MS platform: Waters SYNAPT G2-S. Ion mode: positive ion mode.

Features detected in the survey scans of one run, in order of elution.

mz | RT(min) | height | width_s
898.774 | 9.49 | 6.9e2 | 7
782.721 | 9.49 | 6.8e2 | 13
747.555 | 9.49 | 5.9e2 | 10
663.453 | 9.49 | 5.6e2 | 36
308.207 | 9.49 | 5.3e2 | 33
579.328 | 9.49 | 4.7e2 | 18
761.566 | 9.49 | 4.4e2 | 19
455.336 | 9.49 | 4.0e2 | 5
891.666 | 9.49 | 3.9e2 | 25
758.563 | 9.49 | 3.8e2 | 14
638.395 | 9.49 | 3.8e2 | 48
827.653 | 9.49 | 3.8e2 | 22
385.270 | 9.49 | 3.6e2 | 10
812.579 | 9.49 | 3.4e2 | 6
465.318 | 9.51 | 1.1e3 | 9
724.518 | 9.51 | 8.5e2 | 4
775.592 | 9.51 | 7.6e2 | 3
826.622 | 9.51 | 5.7e2 | 27
781.582 | 9.51 | 5.3e2 | 6
760.604 | 9.51 | 4.5e2 | 12
735.528 | 9.51 | 4.3e2 | 9
768.545 | 9.51 | 4.3e2 | 5
733.577 | 9.51 | 4.1e2 | 6
718.565 | 9.51 | 3.6e2 | 13
776.584 | 9.51 | 3.5e2 | 20
731.567 | 9.53 | 1.5e3 | 4
680.494 | 9.53 | 5.6e2 | 9
621.361 | 9.53 | 5.6e2 | 28
732.581 | 9.53 | 4.3e2 | 16
820.562 | 9.53 | 3.9e2 | 34
686.540 | 9.54 | 2.9e3 | 4
284.295 | 9.54 | 2.3e3 | 4
730.565 | 9.54 | 1.0e3 | 7
829.675 | 9.54 | 4.8e2 | 13
776.542 | 9.54 | 4.5e2 | 10
531.366 | 9.54 | 4.1e2 | 8
825.696 | 9.54 | 3.5e2 | 10
642.514 | 9.56 | 3.8e3 | 4
425.409 | 9.56 | 2.1e3 | 7
533.306 | 9.56 | 6.0e2 | 4
368.425 | 9.58 | 7.2e3 | 5
598.488 | 9.58 | 3.6e3 | 4
733.518 | 9.58 | 3.3e3 | 4
593.346 | 9.58 | 9.9e2 | 4
628.499 | 9.58 | 8.1e2 | 10
481.869 | 9.58 | 4.5e2 | 6
827.639 | 9.58 | 3.8e2 | 17
678.473 | 9.58 | 3.7e2 | 17
510.436 | 9.59 | 4.4e3 | 4
554.462 | 9.59 | 3.6e3 | 3
962.737 | 9.59 | 1.1e3 | 7
385.233 | 9.59 | 1.1e3 | 4
401.209 | 9.59 | 6.1e2 | 6
335.168 | 9.59 | 5.3e2 | 43
871.656 | 9.59 | 3.6e2 | 15
788.582 | 9.59 | 3.5e2 | 13
689.490 | 9.61 | 4.9e3 | 4
405.357 | 9.61 | 3.3e3 | 4
449.383 | 9.61 | 2.6e3 | 6
584.473 | 9.61 | 1.3e3 | 8
682.510 | 9.61 | 1.2e3 | 10
383.315 | 9.61 | 8.3e2 | 5
672.525 | 9.61 | 7.2e2 | 14
425.412 | 9.61 | 6.8e2 | 5
427.318 | 9.61 | 5.5e2 | 7
339.287 | 9.61 | 4.8e2 | 8
561.358 | 9.61 | 4.0e2 | 21
826.636 | 9.61 | 3.8e2 | 15
667.478 | 9.63 | 6.3e3 | 3
540.447 | 9.63 | 1.3e3 | 7
750.608 | 9.63 | 7.9e2 | 10
512.417 | 9.63 | 4.4e2 | 51
551.343 | 9.63 | 3.8e2 | 11
783.603 | 9.63 | 3.4e2 | 23
550.348 | 9.65 | 3.6e2 | 6
511.326 | 9.65 | 3.4e2 | 9
593.426 | 9.66 | 8.4e2 | 7
593.416 | 9.66 | 7.6e2 | 15
578.336 | 9.66 | 3.7e2 | 5
781.572 | 9.66 | 3.4e2 | 9
571.414 | 9.68 | 1.3e3 | 7
782.606 | 9.68 | 4.5e2 | 8
694.515 | 9.68 | 4.3e2 | 7
737.551 | 9.68 | 4.1e2 | 31
751.612 | 9.68 | 3.5e2 | 12
423.324 | 9.71 | 9.8e2 | 5
797.556 | 9.71 | 6.9e2 | 12
815.648 | 9.71 | 6.3e2 | 22
550.341 | 9.71 | 5.8e2 | 23
418.265 | 9.71 | 5.0e2 | 13
787.623 | 9.71 | 4.7e2 | 26
337.106 | 9.71 | 4.6e2 | 10
745.543 | 9.71 | 4.6e2 | 17
753.527 | 9.71 | 4.5e2 | 30
172.095 | 9.71 | 3.8e2 | 23
506.187 | 9.71 | 3.8e2 | 18
711.537 | 9.71 | 3.5e2 | 18
608.385 | 9.71 | 3.4e2 | 11
541.453 | 9.71 | 3.4e2 | 10
776.623 | 9.73 | 1.7e3 | 25
493.349 | 9.73 | 1.1e3 | 25
732.503 | 9.73 | 1.0e3 | 8
445.263 | 9.73 | 7.9e2 | 61
816.601 | 9.73 | 5.3e2 | 10
607.358 | 9.73 | 4.8e2 | 24
491.373 | 9.74 | 4.6e3 | 3
483.363 | 9.74 | 2.0e3 | 4
782.596 | 9.74 | 6.3e2 | 31
440.427 | 9.74 | 4.8e2 | 6
564.358 | 9.74 | 4.1e2 | 6
685.527 | 9.74 | 3.9e2 | 8
773.564 | 9.74 | 3.5e2 | 8
668.618 | 9.76 | 5.1e3 | 10
469.359 | 9.76 | 1.2e3 | 7
439.426 | 9.76 | 8.2e2 | 7
829.666 | 9.76 | 7.3e2 | 7
826.623 | 9.76 | 5.6e2 | 8
473.308 | 9.76 | 5.2e2 | 35
664.507 | 9.76 | 3.7e2 | 10
876.662 | 9.78 | 4.7e3 | 5
732.512 | 9.78 | 1.2e3 | 11
519.405 | 9.78 | 1.1e3 | 7
393.240 | 9.78 | 1.0e3 | 27
1020.777 | 9.78 | 1.0e3 | 4
737.556 | 9.78 | 5.3e2 | 7
703.487 | 9.78 | 4.4e2 | 36
838.648 | 9.78 | 4.3e2 | 31
710.506 | 9.78 | 4.0e2 | 12
781.582 | 9.78 | 4.0e2 | 7
739.575 | 9.78 | 3.9e2 | 11
556.445 | 9.78 | 3.5e2 | 7
832.637 | 9.79 | 4.9e3 | 3
688.492 | 9.79 | 2.3e3 | 7
772.577 | 9.79 | 8.8e2 | 6
728.548 | 9.79 | 8.6e2 | 14
510.892 | 9.79 | 8.3e2 | 4
414.431 | 9.79 | 7.8e2 | 7
732.597 | 9.79 | 6.8e2 | 11
709.419 | 9.79 | 5.5e2 | 10
775.577 | 9.79 | 4.1e2 | 9
817.610 | 9.79 | 4.0e2 | 6
250.178 | 9.79 | 3.9e2 | 45
788.609 | 9.81 | 4.5e3 | 6
626.659 | 9.81 | 3.1e3 | 16
684.523 | 9.81 | 7.4e2 | 12
640.495 | 9.81 | 7.3e2 | 8
773.577 | 9.81 | 4.6e2 | 8
801.636 | 9.81 | 4.6e2 | 22
522.592 | 9.81 | 4.4e2 | 10
794.719 | 9.81 | 4.4e2 | 12
615.383 | 9.81 | 4.1e2 | 16
744.582 | 9.83 | 4.4e3 | 3
745.585 | 9.83 | 2.1e3 | 3
593.343 | 9.83 | 1.1e3 | 9
621.370 | 9.83 | 6.5e2 | 6
705.498 | 9.83 | 6.2e2 | 15
577.370 | 9.83 | 5.6e2 | 8
187.145 | 9.83 | 4.6e2 | 21
952.730 | 9.83 | 4.2e2 | 59
803.617 | 9.83 | 3.8e2 | 13
731.519 | 9.83 | 3.8e2 | 8
700.557 | 9.85 | 4.1e3 | 3
733.539 | 9.85 | 9.2e2 | 39
661.431 | 9.85 | 5.2e2 | 6
594.354 | 9.85 | 4.1e2 | 6
598.487 | 9.85 | 3.7e2 | 7
788.581 | 9.85 | 3.4e2 | 11
689.474 | 9.85 | 3.4e2 | 7
864.682 | 9.86 | 5.7e2 | 16
748.557 | 9.86 | 5.6e2 | 9
554.463 | 9.86 | 4.8e2 | 18
812.442 | 9.86 | 4.8e2 | 43
733.602 | 9.86 | 3.9e2 | 17
612.503 | 9.88 | 3.6e3 | 3
738.569 | 9.88 | 7.2e2 | 5
820.740 | 9.88 | 4.9e2 | 21
705.516 | 9.88 | 3.5e2 | 10
568.477 | 9.90 | 3.3e3 | 3
406.331 | 9.90 | 9.3e2 | 5
422.301 | 9.90 | 6.3e2 | 3
507.366 | 9.90 | 4.3e2 | 7
493.354 | 9.90 | 4.1e2 | 10
420.342 | 9.90 | 3.8e2 | 5
818.597 | 9.90 | 3.5e2 | 19
524.452 | 9.91 | 3.3e3 | 3
551.335 | 9.91 | 4.7e2 | 18
415.222 | 9.91 | 4.1e2 | 22
818.616 | 9.91 | 4.0e2 | 18
173.079 | 9.91 | 3.6e2 | 83
419.372 | 9.93 | 3.0e3 | 4
638.605 | 9.93 | 1.3e3 | 12
353.304 | 9.93 | 9.3e2 | 5
839.650 | 9.93 | 5.5e2 | 11
526.430 | 9.93 | 5.1e2 | 22
771.560 | 9.93 | 4.3e2 | 19
638.607 | 9.95 | 1.4e3 | 13
375.347 | 9.95 | 9.9e2 | 6
693.529 | 9.95 | 4.3e2 | 61
745.535 | 9.95 | 3.9e2 | 17
149.023 | 9.98 | 3.4e3 | 7
